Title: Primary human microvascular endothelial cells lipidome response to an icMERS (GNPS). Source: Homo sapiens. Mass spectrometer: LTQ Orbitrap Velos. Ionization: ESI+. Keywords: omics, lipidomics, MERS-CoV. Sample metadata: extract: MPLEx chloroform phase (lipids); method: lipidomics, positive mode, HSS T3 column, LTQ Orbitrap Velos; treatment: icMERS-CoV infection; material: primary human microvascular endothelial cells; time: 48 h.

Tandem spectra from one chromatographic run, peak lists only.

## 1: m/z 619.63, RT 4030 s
strong (>30%): 601.6433
medium (5-30%): 583.6465 600.6969
weak (<5%): 191.1841 493.5403 543.6049 559.6080 561.6088 563.5703 577.6042 587.6812 590.6829 591.6398 602.6420

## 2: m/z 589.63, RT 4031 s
strong (>30%): 571.5915
medium (5-30%): 151.1420 193.1596 553.6616 572.5979
weak (<5%): 137.1062 179.2191 268.2308 351.3298 379.4521 421.4376 531.5773 533.6301 551.6387

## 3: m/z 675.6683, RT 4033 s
strong (>30%): 619.5663 657.6788
medium (5-30%): 351.3224 629.6743 639.6337 643.6154 656.8228 658.6935
weak (<5%): 308.3650 419.3910 601.7050 615.7405 617.7162 631.7103

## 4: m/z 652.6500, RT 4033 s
strong (>30%): 634.6459
medium (5-30%): 266.2833 284.2936 302.3040 368.3873 616.6355
weak (<5%): 356.3861 606.6530 633.6675

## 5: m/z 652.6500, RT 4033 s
strong (>30%): 634.7131
weak (<5%): 284.2757 606.7466 635.6846

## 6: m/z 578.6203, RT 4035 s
strong (>30%): 560.6664
medium (5-30%): 294.3684 300.3716 322.3814 520.6251 542.6531 543.6331 546.6511 550.6647 559.7114 561.6747

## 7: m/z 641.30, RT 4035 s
strong (>30%): 524.6198
medium (5-30%): 267.2407 622.7097 623.6755 624.3314
weak (<5%): 246.0750 340.1392 352.4186 426.3561 578.7151 583.6818

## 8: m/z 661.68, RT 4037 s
strong (>30%): 643.6461 661.6735
medium (5-30%): 601.6433 625.6461 644.6671
weak (<5%): 193.1570 393.4220 519.5913 587.6565 603.6609 605.6523 617.6560 619.5950 629.7175

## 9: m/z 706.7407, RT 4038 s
strong (>30%): 688.6945 689.6681 706.7511
medium (5-30%): 184.0157 646.7731 648.6691 670.7205 671.7549 674.7181
weak (<5%): 392.3893 396.3640 422.4765 438.4319 660.6942

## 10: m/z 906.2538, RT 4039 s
strong (>30%): 149.0441 184.0724 221.0833 225.0420 281.0498 299.0605 341.0159 355.0683 359.0269 429.0861
medium (5-30%): 239.0939 285.0082 400.9825 415.0349

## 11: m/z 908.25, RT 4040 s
strong (>30%): 149.0442 184.0726 221.0835 281.0501 341.0162 355.0687 357.0661 359.0272
medium (5-30%): 225.0421 299.0606 342.0167 343.0141 356.0691 361.0247

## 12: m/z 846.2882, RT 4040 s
strong (>30%): 149.0441 184.0725 221.0834 225.0420 281.0497
medium (5-30%): 147.0649 207.0313 239.0939 295.1016 299.0602 355.0685 369.1202
weak (<5%): 167.0549 209.0107

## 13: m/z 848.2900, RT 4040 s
strong (>30%): 149.0442 184.0725 221.0834 225.0420 281.0499
medium (5-30%): 147.0650 207.0316 222.0841 223.0801 226.0422 227.0381 239.0940 295.1017 299.0606

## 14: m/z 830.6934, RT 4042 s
strong (>30%): 184.0313
medium (5-30%): 689.6713 812.8507
weak (<5%): 592.5025 770.7958 811.8701 813.8503

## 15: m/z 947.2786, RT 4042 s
strong (>30%): 929.8849 930.8973
medium (5-30%): 550.6977 599.4988 613.6041 651.5937 876.8365 888.0558 888.9724 894.9824 895.8126 911.9502 912.8987 916.9432

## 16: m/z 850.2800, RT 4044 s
strong (>30%): 149.0442 221.0834 222.0836 223.0802 225.0421
medium (5-30%): 151.0410 184.0725 207.0314 226.0420 227.0382 239.0940 281.0502 283.0474 301.0579

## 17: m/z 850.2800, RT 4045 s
strong (>30%): 221.0829 222.1151 223.1009 295.1174 296.1231 297.1508 369.0778 370.1567 371.0797 372.1134 831.9136 833.0750
medium (5-30%): 298.0970 373.1439

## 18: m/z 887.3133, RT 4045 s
strong (>30%): 563.5927 827.8599 869.9173 870.8905 871.8168
medium (5-30%): 531.5366 564.6001 589.5383 591.5205 615.5635 771.4764 828.9200 829.9847 855.9492

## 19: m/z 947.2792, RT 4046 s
strong (>30%): 911.8702 928.8784 929.8768
medium (5-30%): 599.5806 613.5114 615.5645 875.8389 883.9488 886.9247 887.9257 889.0242 893.8409 910.9396 912.8140

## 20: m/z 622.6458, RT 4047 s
strong (>30%): 604.6357 622.6458
medium (5-30%): 267.2668 298.3087 312.3243 323.3291 354.3714
weak (<5%): 109.1005 123.1160 265.2512 280.2985 284.2931 294.3133 368.3866

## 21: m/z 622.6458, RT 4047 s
strong (>30%): 298.3199 587.6346 604.6942 605.6764
medium (5-30%): 267.2917 323.3471 354.4252 368.4359 569.6323
weak (<5%): 548.6495

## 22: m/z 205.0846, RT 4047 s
strong (>30%): 109.1003 125.1147 135.1170 137.9459 149.1312 178.8811 205.0851

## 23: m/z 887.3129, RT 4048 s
strong (>30%): 184.0723 282.2780 563.5488
medium (5-30%): 119.0487 185.0770 255.2280 259.9063 344.0782 562.0473 754.5772 757.5862 771.6079 826.8013 868.8528

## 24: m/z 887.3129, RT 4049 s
strong (>30%): 868.8765 869.8361
medium (5-30%): 563.5488 770.9789 826.9266 827.8533 828.9378 829.7707 840.8407 850.8806 851.9597 854.8765 855.7941 870.9211

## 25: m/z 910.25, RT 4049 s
strong (>30%): 184.0724
medium (5-30%): 149.0439 185.0761 221.0835 223.0796 225.0414 283.0473 341.0157 342.0158 343.0134 355.0681 356.0699 357.0656 361.0235

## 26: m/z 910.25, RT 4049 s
strong (>30%): 357.0974 429.1226 430.0747 431.0471 432.0795 891.8918 892.9197
medium (5-30%): 343.0608 355.0916 356.0764 358.0988 433.1486 858.8534 874.9290

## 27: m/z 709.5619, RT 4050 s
strong (>30%): 653.5024
medium (5-30%): 597.4397 709.5651
weak (<5%): 482.4540 541.3781

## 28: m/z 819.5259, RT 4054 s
strong (>30%): 445.5041 463.4531
medium (5-30%): 321.9841 800.9868 801.9055 802.5862
weak (<5%): 184.0498 255.0677 464.2103 758.9337 759.8028 763.7957

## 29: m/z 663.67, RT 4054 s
strong (>30%): 607.4505
medium (5-30%): 551.3706 645.7519
weak (<5%): 608.2452 627.6920 646.7733

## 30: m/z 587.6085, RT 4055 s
strong (>30%): 569.6262
medium (5-30%): 167.1448 191.1526 233.2739 419.4354 529.5547 551.6697 570.5663
weak (<5%): 149.1140 177.2062 321.3636 531.4932 543.5438 560.6398

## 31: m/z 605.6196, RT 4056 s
strong (>30%): 547.6462 587.6709
medium (5-30%): 191.1700 265.2654 549.6719 555.6500 569.6647 573.6641 586.6853 588.6900
weak (<5%): 321.3419 529.5446 531.6490 563.6700

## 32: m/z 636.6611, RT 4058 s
strong (>30%): 618.6628 619.6061
medium (5-30%): 267.2592 268.2889 295.2867 296.3021 297.2387 337.3358 340.3447 352.3516 580.5712 590.7208 601.6594 602.7258

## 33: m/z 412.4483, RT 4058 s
strong (>30%): 283.3501 300.3661

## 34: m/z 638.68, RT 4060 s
strong (>30%): 620.6277 638.6788
medium (5-30%): 566.5345 603.6522 621.6104
weak (<5%): 559.5760 563.6581 577.7940 578.7252 582.3403 583.4289 585.6419 592.6694 602.6403

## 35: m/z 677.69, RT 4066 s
strong (>30%): 659.7062 660.7534
medium (5-30%): 352.3814 366.3994 617.6971 621.5846 641.6719 645.5976 658.8329
weak (<5%): 603.7300 619.6724 620.8739 642.7761 649.7762

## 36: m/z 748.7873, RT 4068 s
strong (>30%): 730.7952 731.7318
medium (5-30%): 184.0490 364.3074 688.7458 690.6956 692.6803 701.7955 712.7945 713.6741 716.7706 730.1086
weak (<5%): 476.5690 714.8669

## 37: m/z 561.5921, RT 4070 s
strong (>30%): 339.4125 543.6240
medium (5-30%): 123.1170 137.1160 151.1600 165.1902 193.2110 205.1354 223.1282 393.4814 503.5822 525.5472 542.6483 544.6091

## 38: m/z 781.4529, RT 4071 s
strong (>30%): 389.3686 407.3889 725.6019 762.7246 763.7525 764.4943
medium (5-30%): 339.9672 720.9172 721.7993 722.7373 723.7266 724.6365 745.9294 746.7775

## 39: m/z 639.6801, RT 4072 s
strong (>30%): 246.1840
medium (5-30%): 97.1004 143.1060 201.1266 204.1374 285.1839 296.3284 352.3933 384.3842 568.5415 596.5718 610.5912 622.6359 639.6783

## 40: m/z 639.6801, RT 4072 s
strong (>30%): 622.6893
medium (5-30%): 246.1669 370.2349 568.5774 604.7397 605.6676 623.6474
weak (<5%): 285.1916 286.2671 369.1495 582.6253 584.5445 596.5934 610.6641

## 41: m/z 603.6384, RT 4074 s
strong (>30%): 585.6463
medium (5-30%): 165.1747 265.2513 435.4622 477.4626 519.5275 529.5445 545.5872 561.5781 567.5874 584.7786 586.6365
weak (<5%): 351.3366 547.5321

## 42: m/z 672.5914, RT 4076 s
strong (>30%): 284.3224 420.2815
medium (5-30%): 149.9919 402.2499 654.7073
weak (<5%): 655.6157

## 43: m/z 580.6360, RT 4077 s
strong (>30%): 272.3142 300.3520 328.3908 356.4003 520.5988 562.6927 563.6430
medium (5-30%): 268.3130 296.3497 352.4301 357.4252 519.6248 548.6304 561.7195

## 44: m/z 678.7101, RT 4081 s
strong (>30%): 678.7095
weak (<5%): 352.3921 353.3954 366.3716 367.3748 660.6993 661.7022 662.7157

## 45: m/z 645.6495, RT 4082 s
strong (>30%): 627.6630
medium (5-30%): 393.4054 407.3343 421.4055 435.3708 449.5262 463.4216 477.4752 491.4695 505.4778 547.5500 561.5554 587.6497 609.6568

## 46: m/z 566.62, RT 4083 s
strong (>30%): 548.6823 549.6486

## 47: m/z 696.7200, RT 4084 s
strong (>30%): 468.4940 678.7888
medium (5-30%): 355.3934 422.4911 454.5419 482.5896 633.8426 640.5568 641.6747 650.8038 660.7015 661.7431 677.8124 679.7051

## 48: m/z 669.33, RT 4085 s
strong (>30%): 606.6768
medium (5-30%): 295.2599 384.3447 538.6112 650.7367 651.6968 652.3192
weak (<5%): 340.0944 352.3935 412.4168 426.4100 440.4436 524.5694 613.5071

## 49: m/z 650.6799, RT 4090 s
strong (>30%): 632.7838
medium (5-30%): 295.3258 310.3220 323.3687 328.3629 590.6946 616.8358 633.7532
weak (<5%): 351.3809 384.4710 537.6036 566.7384 604.7601 614.7453

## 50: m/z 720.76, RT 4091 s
strong (>30%): 702.8019 703.7452
medium (5-30%): 184.0445 590.7368 595.3468 620.6482 660.8253 662.7519 665.6070 684.7341 685.7204 701.9202
weak (<5%): 686.7580 688.9047

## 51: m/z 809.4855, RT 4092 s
strong (>30%): 417.3989 435.3995
medium (5-30%): 339.9559 791.8654 792.5235
weak (<5%): 753.7126 790.7753

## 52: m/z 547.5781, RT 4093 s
strong (>30%): 529.6562 530.5981
medium (5-30%): 137.0943 151.1537 193.1872 265.3105 306.3563 307.3669 309.3638 379.4128 393.4572 435.4955 463.5138 520.7878

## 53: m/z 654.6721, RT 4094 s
strong (>30%): 582.6447 636.6586
medium (5-30%): 330.3934 589.7957 596.6243 598.5874 601.7184 608.7656 610.6240 618.7184 619.7855 622.7882 624.6909 637.6785

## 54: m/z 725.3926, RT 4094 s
strong (>30%): 333.3374 351.3414 669.5776 706.7090 707.7698 708.4532
medium (5-30%): 340.0178 364.3018 451.4830 540.5316 666.6790 667.7072 668.6040 689.8113

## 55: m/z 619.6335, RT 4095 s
strong (>30%): 95.0849 97.1005 109.1006 111.1162 123.1163 125.1317 137.1320 149.1315 151.1474 171.1483 601.6213
medium (5-30%): 99.0797 121.1006 135.1164

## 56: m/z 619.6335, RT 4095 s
strong (>30%): 601.6459
medium (5-30%): 561.5601 569.5956 577.6034 583.6713 587.6215 600.7381 602.6323
weak (<5%): 282.3238 335.3508 352.4109 479.4736 559.6846 563.5635

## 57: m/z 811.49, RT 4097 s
strong (>30%): 419.4908 435.4730 793.9043 794.6912
medium (5-30%): 340.0159 340.9427 342.0958 753.8054 755.9069 776.8768 792.9037
weak (<5%): 698.7718 699.7967 766.0384

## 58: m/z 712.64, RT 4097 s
strong (>30%): 439.4229 467.4414 495.4833
medium (5-30%): 523.5170
weak (<5%): 411.3871 694.7427

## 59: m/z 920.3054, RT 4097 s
strong (>30%): 149.0441 221.0834 225.0419 281.0498
medium (5-30%): 147.0649 207.0315 209.0106 239.0939 295.1017 299.0605 355.0684 369.1203
weak (<5%): 167.0546 341.0150

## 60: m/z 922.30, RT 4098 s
strong (>30%): 149.0441 221.0834 225.0419 281.0499 552.6054
medium (5-30%): 147.0649 207.0315 222.0838 223.0796 226.0421 239.0939 282.0504 295.1016 299.0603

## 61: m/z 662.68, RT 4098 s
strong (>30%): 644.7582
medium (5-30%): 323.3767 606.7273 607.5745 626.8336 630.7717 645.6937
weak (<5%): 308.2666 324.3075 340.4207 366.4427 588.8094 604.8238 627.7441

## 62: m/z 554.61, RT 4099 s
strong (>30%): 536.6695
medium (5-30%): 298.7917 538.2004
weak (<5%): 539.1489

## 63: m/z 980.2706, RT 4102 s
strong (>30%): 147.0648 149.0441 221.0834 225.0419 281.0498 285.0080 299.0605 341.0161 355.0688 359.0272
medium (5-30%): 207.0317 239.0941 266.9977 344.9749

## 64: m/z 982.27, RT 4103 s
strong (>30%): 149.0440 221.0832 225.0419 281.0499 299.0606 341.0155 343.0135 355.0680 359.0267 415.0353
medium (5-30%): 239.0941 282.0500 356.0696 357.0660

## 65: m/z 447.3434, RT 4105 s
strong (>30%): 141.1258 289.0825 307.1573
medium (5-30%): 99.1328 149.0503

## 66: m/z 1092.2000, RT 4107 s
strong (>30%): 538.6577 539.6128 540.5861 552.6647 553.6246 554.5906

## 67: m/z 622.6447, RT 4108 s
strong (>30%): 267.2670 323.3294
medium (5-30%): 604.6357
weak (<5%): 97.1005 109.1006 123.1163 295.2980 300.3248 326.3769 356.3872 366.3726 593.6381 594.6431

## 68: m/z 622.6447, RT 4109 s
strong (>30%): 267.2727 323.3525 604.6894
medium (5-30%): 295.2715 300.3055 356.4096 587.6545 593.6753 594.6889 605.6398
weak (<5%): 326.3850 354.3488 590.6199 603.7842

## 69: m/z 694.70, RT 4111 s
strong (>30%): 631.6835 676.7252 677.6996
medium (5-30%): 281.1230 285.3179 327.3802 354.4224 355.4303 369.4413 383.3517 594.6808 595.7110 621.7429 659.7191

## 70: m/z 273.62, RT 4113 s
strong (>30%): 239.1544 255.3171 256.3153 257.1778
medium (5-30%): 109.1056 121.1298 145.0707 189.1255 203.2461 218.2386 227.2377 231.2327 232.1174 246.2525

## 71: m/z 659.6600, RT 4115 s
strong (>30%): 641.7650
medium (5-30%): 295.2536 309.3018 323.3276 351.3768 365.4006 393.4345 407.4596 435.4975 449.4437 477.5356 491.5460 613.7552 623.7744

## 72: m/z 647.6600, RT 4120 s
strong (>30%): 611.6356 629.6899 647.6674
medium (5-30%): 149.1487 191.1532 571.6535 589.6805
weak (<5%): 233.2419 579.5670 591.5801 597.6998 605.6710 615.6063 630.6398

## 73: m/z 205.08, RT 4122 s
strong (>30%): 149.0240
medium (5-30%): 135.1195 163.1488 164.1084 187.1813
weak (<5%): 95.0506

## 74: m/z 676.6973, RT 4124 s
strong (>30%): 658.8013 659.7553
medium (5-30%): 641.8431 644.7705
weak (<5%): 321.3952 352.3867 410.4857 602.7739 618.7490 620.6268 630.8594 640.9097 648.8325 649.8588

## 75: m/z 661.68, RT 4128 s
strong (>30%): 95.0848 97.1004 109.1005 111.1162 121.1005 123.1162 125.1319 129.0905 137.1319 149.1317 151.1473 163.1475 643.6725
medium (5-30%): 125.0955

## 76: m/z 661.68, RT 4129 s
strong (>30%): 643.6942
medium (5-30%): 605.5936 625.6758
weak (<5%): 191.1385 479.5032 535.6092 577.6216 585.7317 601.6333 603.7311 615.5854 619.6499 629.7401 644.6865

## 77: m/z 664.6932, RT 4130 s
strong (>30%): 608.4534 629.7275 646.6961 647.6835
medium (5-30%): 340.3559 552.3843 607.5375 611.6907 628.9037
weak (<5%): 282.2599 324.3628 436.3870 590.7164 630.8038

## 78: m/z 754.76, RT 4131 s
strong (>30%): 698.6169 736.8958
medium (5-30%): 380.3735 483.4944 509.4660 552.6417 553.6217 642.5179 653.7603 671.7654 697.8358 719.6869 736.1136 737.8462

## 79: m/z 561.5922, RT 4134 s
strong (>30%): 543.6370
medium (5-30%): 165.1267 309.3665 337.3474 339.4036 351.3503 379.4236 393.4364 407.4569 421.4455 435.4816 449.4763 477.5255 505.5189

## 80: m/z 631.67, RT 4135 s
strong (>30%): 613.7216
medium (5-30%): 193.1515 518.5916 595.6839 612.8521 614.7011
weak (<5%): 151.1516 179.2183 379.4266 505.4686 519.5425 547.5679 573.6871 599.7155

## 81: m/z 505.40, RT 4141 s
strong (>30%): 487.5626
medium (5-30%): 123.1354 137.1642 151.1962 193.2465 267.2582 403.4419 417.2769 469.4518 486.6737 488.5802
weak (<5%): 236.2467 237.1975 393.4790

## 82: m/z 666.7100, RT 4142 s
strong (>30%): 631.6820 648.6654 649.7028
medium (5-30%): 313.3131 605.6960 610.3671 613.5936 630.6864
weak (<5%): 311.3893 314.3907 592.7468 595.7173 606.6983 611.4972

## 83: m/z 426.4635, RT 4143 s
strong (>30%): 339.3868 356.4111
medium (5-30%): 340.3879 382.4537

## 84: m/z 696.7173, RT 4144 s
strong (>30%): 426.4734 678.7794
medium (5-30%): 352.4086 354.4392 454.5232 589.6108 608.7894 613.7721 631.7800 638.7881 643.7747 661.8268 662.8485 679.7292

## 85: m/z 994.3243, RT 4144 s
strong (>30%): 149.0442 221.0834 225.0421 239.0940 281.0499
medium (5-30%): 147.0649 207.0316 295.1016 299.0604 355.0684
weak (<5%): 167.0549 209.0107 285.0083 341.0169

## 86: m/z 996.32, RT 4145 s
strong (>30%): 149.0441 221.0832 225.0419 281.0497
medium (5-30%): 147.0649 207.0315 222.0839 223.0803 226.0426 239.0940 282.0503 283.0476 295.1017 299.0605

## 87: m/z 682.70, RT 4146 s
strong (>30%): 664.8116
medium (5-30%): 646.8788 647.7537 663.9321 665.7418
weak (<5%): 143.0839 246.1656 356.3705 585.7328 610.8013 611.8428 626.6995 633.7574

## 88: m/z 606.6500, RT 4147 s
strong (>30%): 300.3464 356.4189 588.6916
medium (5-30%): 548.5881 587.6644 589.6644

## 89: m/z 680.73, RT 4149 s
strong (>30%): 645.7751 662.8536 663.8110
medium (5-30%): 590.5510 596.7538 605.7784 624.6288 625.6446 627.8135 644.8772 661.9716
weak (<5%): 593.7919 595.7599 608.8142

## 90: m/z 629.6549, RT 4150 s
strong (>30%): 611.6550
medium (5-30%): 167.0942 191.1555 517.4355 571.5960 610.8151 612.6731
weak (<5%): 177.1209 233.2218 362.3703 363.4272 377.3921 559.6228 585.7285

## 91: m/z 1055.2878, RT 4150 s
strong (>30%): 147.0648 149.0442 221.0835 225.0421 281.0499 285.0084 299.0604 341.0164 355.0685 356.0685 357.0662 359.0262
medium (5-30%): 207.0315 282.0509
